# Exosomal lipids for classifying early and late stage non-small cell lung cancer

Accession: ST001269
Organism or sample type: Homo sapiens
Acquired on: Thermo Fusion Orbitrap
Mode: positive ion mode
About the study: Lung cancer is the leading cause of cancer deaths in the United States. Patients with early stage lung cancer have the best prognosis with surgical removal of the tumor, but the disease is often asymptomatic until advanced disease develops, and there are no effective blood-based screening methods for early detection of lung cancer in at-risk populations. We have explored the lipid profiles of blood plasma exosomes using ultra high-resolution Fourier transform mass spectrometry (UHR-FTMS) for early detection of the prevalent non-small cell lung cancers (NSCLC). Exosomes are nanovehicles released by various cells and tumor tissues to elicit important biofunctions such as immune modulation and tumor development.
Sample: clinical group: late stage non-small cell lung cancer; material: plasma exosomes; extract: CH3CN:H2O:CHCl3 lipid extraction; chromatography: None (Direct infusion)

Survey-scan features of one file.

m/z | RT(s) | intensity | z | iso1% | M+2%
275.162 | 361 | 2.6e4 | - | - | -
553.459 | 366 | 2.2e5 | 1 | 39 | -
368.425 | 366 | 1.4e5 | 1 | 21 | -
569.433 | 366 | 9.9e4 | 1 | 38 | -
604.566 | 366 | 5.2e4 | - | - | -
1216.398 | 366 | 5.1e4 | - | - | -
550.629 | 366 | 4.4e4 | - | - | -
475.415 | 366 | 3.8e4 | - | - | -
625.236 | 366 | 3.6e4 | - | - | -
686.200 | 366 | 3.1e4 | - | - | -
692.406 | 366 | 3.0e4 | - | - | -
552.214 | 366 | 2.9e4 | - | - | -
906.841 | 366 | 2.8e4 | - | - | -
202.078 | 372 | 2.5e6 | - | - | -
685.415 | 372 | 2.2e5 | 1 | 47 | -
784.585 | 372 | 1.0e5 | - | - | -
832.241 | 372 | 4.5e4 | - | - | -
1057.915 | 372 | 4.2e4 | - | - | -
282.279 | 372 | 3.3e4 | - | - | -
750.793 | 372 | 2.8e4 | - | - | -
831.805 | 372 | 2.4e4 | - | - | -
682.671 | 372 | 2.4e4 | - | - | -
1215.747 | 377 | 3.4e4 | - | - | -
788.616 | 382 | 3.3e4 | - | - | -
682.806 | 388 | 4.1e4 | - | - | -
1216.318 | 388 | 3.9e4 | - | - | -
1216.335 | 388 | 3.8e4 | - | - | -
1216.254 | 393 | 2.8e4 | - | - | -
670.444 | 393 | 2.7e4 | - | - | -
353.266 | 393 | 2.3e4 | - | - | -
1196.824 | 398 | 3.4e4 | - | - | -
823.485 | 398 | 3.3e4 | - | - | -
300.202 | 404 | 7.6e5 | - | - | -
696.607 | 404 | 4.1e4 | 1 | 49 | -
921.731 | 404 | 3.8e4 | - | - | -
1216.222 | 404 | 2.8e4 | - | - | -
612.181 | 404 | 2.8e4 | - | - | -
1216.211 | 409 | 3.8e4 | - | - | -
897.774 | 409 | 3.2e4 | - | - | -
185.154 | 409 | 2.3e4 | - | - | -
